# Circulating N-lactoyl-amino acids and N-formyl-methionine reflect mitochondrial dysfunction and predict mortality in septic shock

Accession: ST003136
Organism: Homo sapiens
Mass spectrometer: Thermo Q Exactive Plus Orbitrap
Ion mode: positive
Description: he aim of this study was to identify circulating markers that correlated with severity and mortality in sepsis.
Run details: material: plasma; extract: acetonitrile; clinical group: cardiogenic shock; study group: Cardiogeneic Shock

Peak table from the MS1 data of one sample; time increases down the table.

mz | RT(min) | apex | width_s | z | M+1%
817.042 | 4.92 | 1.4e5 | 5 | - | -
143.049 | 4.92 | 1.4e5 | 6 | - | -
163.978 | 4.92 | 1.1e5 | 13 | - | -
477.213 | 4.92 | 1.0e5 | 17 | - | -
337.142 | 4.92 | 1.0e5 | 9 | - | -
453.082 | 4.92 | 9.3e4 | 6 | - | -
588.993 | 4.92 | 9.0e4 | 6 | - | -
127.019 | 4.92 | 8.4e4 | 6 | - | -
218.092 | 4.92 | 7.7e4 | 7 | - | -
435.989 | 4.92 | 5.3e4 | 6 | - | -
259.094 | 4.92 | 4.7e4 | 6 | - | -
294.155 | 4.94 | 7.9e5 | 6 | - | -
474.160 | 4.94 | 3.2e5 | 7 | - | -
322.157 | 4.94 | 3.0e5 | 5 | - | -
381.106 | 4.94 | 2.7e5 | 6 | - | -
174.112 | 4.94 | 2.3e5 | 11 | - | -
300.175 | 4.94 | 1.7e5 | 7 | - | -
332.110 | 4.94 | 1.7e5 | 5 | - | -
397.080 | 4.94 | 1.6e5 | 5 | - | -
332.956 | 4.94 | 5.9e4 | 7 | - | -
341.066 | 4.96 | 6.7e5 | 6 | - | -
418.171 | 4.96 | 6.0e5 | 5 | - | -
553.189 | 4.96 | 5.6e5 | 5 | 1 | 28
423.126 | 4.96 | 5.0e5 | 6 | 1 | 14
145.049 | 4.96 | 4.4e5 | 4 | - | -
185.960 | 4.96 | 2.0e5 | 13 | - | -
231.035 | 4.96 | 8.4e4 | 6 | - | -
197.001 | 4.96 | 5.7e4 | 12 | - | -
95.024 | 4.96 | 4.7e4 | 5 | - | -
205.121 | 4.98 | 1.0e6 | 6 | - | -
104.992 | 4.98 | 3.9e5 | 7 | - | -
363.048 | 4.98 | 3.1e5 | 8 | - | -
208.139 | 4.98 | 3.0e5 | 6 | - | -
100.112 | 4.98 | 2.2e5 | 7 | - | -
385.030 | 4.98 | 2.1e5 | 6 | - | -
128.954 | 4.98 | 1.9e5 | 5 | - | -
180.102 | 4.98 | 1.8e5 | 5 | - | -
147.121 | 4.98 | 1.0e5 | 5 | - | -
246.095 | 5.00 | 7.1e5 | 5 | - | -
206.136 | 5.00 | 5.2e5 | 7 | - | -
102.091 | 5.00 | 3.5e5 | 29 | - | -
184.058 | 5.00 | 2.7e5 | 5 | - | -
230.152 | 5.00 | 2.7e5 | 6 | - | -
254.111 | 5.00 | 1.5e5 | 5 | - | -
249.037 | 5.00 | 1.5e5 | 7 | - | -
210.160 | 5.00 | 1.0e5 | 5 | - | -
135.080 | 5.00 | 8.3e4 | 4 | - | -
195.121 | 5.00 | 5.9e4 | 18 | - | -
251.137 | 5.02 | 1.1e6 | 5 | - | -
167.031 | 5.02 | 7.9e5 | 6 | - | -
204.030 | 5.02 | 5.1e5 | 6 | - | -
433.237 | 5.02 | 4.0e5 | 7 | 1 | 22
359.124 | 5.02 | 3.9e5 | 6 | 1 | 17
197.090 | 5.02 | 3.3e5 | 4 | - | -
195.074 | 5.02 | 2.8e5 | 5 | - | -
408.074 | 5.02 | 2.1e5 | 5 | - | -
430.162 | 5.02 | 2.0e5 | 5 | - | -
329.157 | 5.02 | 1.7e5 | 6 | - | -
288.086 | 5.02 | 1.7e5 | 10 | - | -
359.135 | 5.02 | 1.5e5 | 6 | - | -
95.060 | 5.02 | 1.3e5 | 7 | - | -
330.097 | 5.02 | 7.3e4 | 12 | - | -
224.095 | 5.02 | 7.1e4 | 15 | - | -
188.176 | 5.02 | 7.0e4 | 26 | - | -
72.044 | 5.02 | 5.8e4 | 29 | - | -
84.081 | 5.04 | 9.1e5 | 7 | - | -
175.108 | 5.04 | 7.2e5 | 7 | - | -
162.112 | 5.04 | 6.0e5 | 7 | - | -
164.128 | 5.04 | 5.3e5 | 10 | - | -
211.069 | 5.04 | 5.1e5 | 3 | - | -
187.116 | 5.04 | 3.3e5 | 12 | - | -
284.149 | 5.04 | 2.9e5 | 6 | - | -
231.134 | 5.04 | 2.9e5 | 3 | - | -
157.097 | 5.04 | 2.4e5 | 8 | - | -
224.113 | 5.04 | 1.9e5 | 14 | - | -
212.103 | 5.04 | 1.9e5 | 5 | - | -
501.198 | 5.04 | 1.2e5 | 13 | - | -
385.132 | 5.04 | 1.1e5 | 5 | - | -
386.124 | 5.04 | 1.0e5 | 14 | - | -
71.069 | 5.06 | 1.0e6 | 6 | - | -
199.069 | 5.06 | 3.6e5 | 6 | - | -
158.092 | 5.06 | 3.2e5 | 6 | - | -
209.065 | 5.06 | 2.7e5 | 14 | - | -
98.060 | 5.06 | 2.4e5 | 8 | - | -
364.020 | 5.06 | 2.2e5 | 5 | - | -
395.156 | 5.06 | 2.0e5 | 16 | - | -
219.048 | 5.06 | 1.9e5 | 8 | - | -
134.092 | 5.06 | 1.4e5 | 5 | - | -
150.000 | 5.06 | 1.3e5 | 6 | - | -
145.108 | 5.06 | 1.1e5 | 9 | - | -
219.019 | 5.06 | 8.8e4 | 6 | - | -
211.046 | 5.08 | 1.1e6 | 5 | - | -
145.097 | 5.08 | 5.4e5 | 6 | - | -
212.044 | 5.08 | 4.8e5 | 6 | - | -
241.070 | 5.08 | 3.5e5 | 14 | - | -
108.048 | 5.08 | 2.5e5 | 5 | - | -
177.087 | 5.08 | 2.0e5 | 6 | - | -
189.094 | 5.08 | 1.5e5 | 7 | - | -
98.035 | 5.08 | 9.1e4 | 7 | - | -
408.096 | 5.10 | 1.1e6 | 5 | - | -
117.068 | 5.10 | 1.0e6 | 7 | - | -
254.139 | 5.10 | 1.0e6 | 6 | - | -
165.055 | 5.10 | 9.7e5 | 13 | - | -
170.079 | 5.10 | 9.0e5 | 6 | - | -
111.044 | 5.10 | 8.6e5 | 5 | - | -
200.113 | 5.10 | 6.7e5 | 6 | - | -
99.044 | 5.10 | 6.4e5 | 9 | - | -
83.049 | 5.10 | 5.7e5 | 5 | - | -
161.033 | 5.10 | 5.4e5 | 7 | - | -
130.050 | 5.10 | 4.6e5 | 19 | - | -
567.278 | 5.10 | 4.3e5 | 5 | - | -
418.132 | 5.10 | 3.0e5 | 8 | - | -
396.150 | 5.10 | 2.8e5 | 9 | - | -
209.063 | 5.10 | 2.6e5 | 16 | - | -
188.071 | 5.10 | 2.5e5 | 13 | - | -
203.148 | 5.10 | 2.4e5 | 13 | - | -
174.124 | 5.10 | 2.2e5 | 7 | - | -
205.165 | 5.10 | 2.1e5 | 5 | - | -
203.068 | 5.10 | 2.1e5 | 15 | - | -
274.982 | 5.10 | 2.0e5 | 5 | - | -
245.150 | 5.10 | 2.0e5 | 20 | - | -
81.034 | 5.10 | 2.0e5 | 10 | - | -
209.081 | 5.10 | 2.0e5 | 15 | - | -
102.055 | 5.10 | 1.9e5 | 22 | - | -
449.182 | 5.10 | 1.7e5 | 7 | - | -
230.114 | 5.10 | 1.7e5 | 7 | - | -
169.058 | 5.10 | 1.5e5 | 8 | - | -
276.979 | 5.10 | 1.4e5 | 5 | - | -
133.032 | 5.10 | 1.3e5 | 14 | - | -
388.132 | 5.10 | 1.3e5 | 8 | - | -
103.050 | 5.10 | 1.1e5 | 19 | - | -
295.158 | 5.10 | 1.0e5 | 7 | - | -
245.092 | 5.10 | 9.9e4 | 10 | - | -
89.035 | 5.10 | 8.0e4 | 12 | - | -
760.584 | 5.10 | 8.0e4 | 15 | - | -
225.207 | 5.10 | 7.8e4 | 21 | - | -
156.991 | 5.10 | 6.6e4 | 10 | - | -
136.076 | 5.12 | 8.4e5 | 14 | 1 | 9
354.169 | 5.12 | 4.1e5 | 5 | - | -
277.062 | 5.12 | 4.0e5 | 5 | - | -
509.163 | 5.12 | 2.9e5 | 3 | - | -
123.044 | 5.12 | 2.7e5 | 13 | - | -
174.087 | 5.12 | 2.7e5 | 17 | - | -
194.048 | 5.12 | 2.5e5 | 12 | - | -
160.060 | 5.12 | 2.2e5 | 12 | - | -
196.082 | 5.12 | 2.1e5 | 12 | - | -
249.096 | 5.12 | 1.5e5 | 15 | - | -
197.054 | 5.12 | 1.4e5 | 15 | - | -
119.049 | 5.12 | 1.2e5 | 13 | - | -
217.118 | 5.12 | 1.1e5 | 12 | - | -
128.107 | 5.12 | 1.0e5 | 32 | - | -
204.087 | 5.13 | 6.2e5 | 13 | - | -
306.048 | 5.13 | 5.9e5 | 5 | - | -
86.060 | 5.13 | 4.8e5 | 6 | - | -
481.132 | 5.13 | 3.1e5 | 19 | - | -
150.077 | 5.13 | 3.0e5 | 5 | - | -
504.207 | 5.13 | 2.7e5 | 5 | - | -
114.055 | 5.13 | 2.6e5 | 27 | - | -
162.031 | 5.13 | 2.4e5 | 10 | - | -
220.118 | 5.13 | 2.3e5 | 8 | - | -
126.055 | 5.13 | 1.8e5 | 15 | - | -
491.192 | 5.13 | 1.6e5 | 7 | - | -
186.076 | 5.13 | 1.3e5 | 12 | - | -
270.131 | 5.13 | 1.2e5 | 5 | - | -
138.055 | 5.13 | 1.2e5 | 7 | - | -
194.102 | 5.13 | 1.0e5 | 18 | - | -
392.166 | 5.13 | 7.7e4 | 7 | - | -
95.049 | 5.13 | 7.2e4 | 8 | - | -
167.090 | 5.13 | 7.2e4 | 7 | - | -
385.120 | 5.13 | 6.8e4 | 15 | - | -
155.045 | 5.13 | 6.0e4 | 14 | - | -
180.102 | 5.13 | 5.9e4 | 9 | - | -
142.062 | 5.13 | 5.6e4 | 13 | - | -
199.095 | 5.13 | 5.6e4 | 6 | - | -
298.115 | 5.15 | 7.5e5 | 6 | 1 | 15
119.016 | 5.15 | 6.8e5 | 9 | - | -
166.070 | 5.15 | 3.5e5 | 6 | - | -
87.044 | 5.15 | 3.0e5 | 9 | - | -
299.062 | 5.15 | 2.1e5 | 10 | - | -
184.072 | 5.15 | 1.5e5 | 5 | - | -
203.152 | 5.15 | 1.2e5 | 17 | - | -
175.071 | 5.15 | 1.1e5 | 7 | - | -
115.050 | 5.15 | 1.1e5 | 7 | - | -
123.055 | 5.15 | 9.7e4 | 12 | - | -
241.571 | 5.15 | 8.3e4 | 7 | - | -
133.061 | 5.15 | 8.3e4 | 7 | - | -
385.150 | 5.15 | 6.0e4 | 6 | - | -
95.024 | 5.15 | 5.9e4 | 7 | - | -
243.134 | 5.15 | 5.7e4 | 14 | - | -
161.092 | 5.17 | 1.1e6 | 6 | - | -
89.042 | 5.17 | 7.1e5 | 12 | - | -
318.131 | 5.17 | 5.9e5 | 5 | - | -
151.070 | 5.17 | 5.9e5 | 9 | 1 | 13
397.122 | 5.17 | 5.1e5 | 19 | - | -
109.029 | 5.17 | 4.6e5 | 10 | - | -
365.105 | 5.17 | 4.6e5 | 6 | - | -
144.066 | 5.17 | 4.4e5 | 12 | - | -
246.145 | 5.17 | 3.7e5 | 6 | - | -
203.114 | 5.17 | 3.3e5 | 9 | - | -
102.045 | 5.17 | 3.2e5 | 9 | - | -
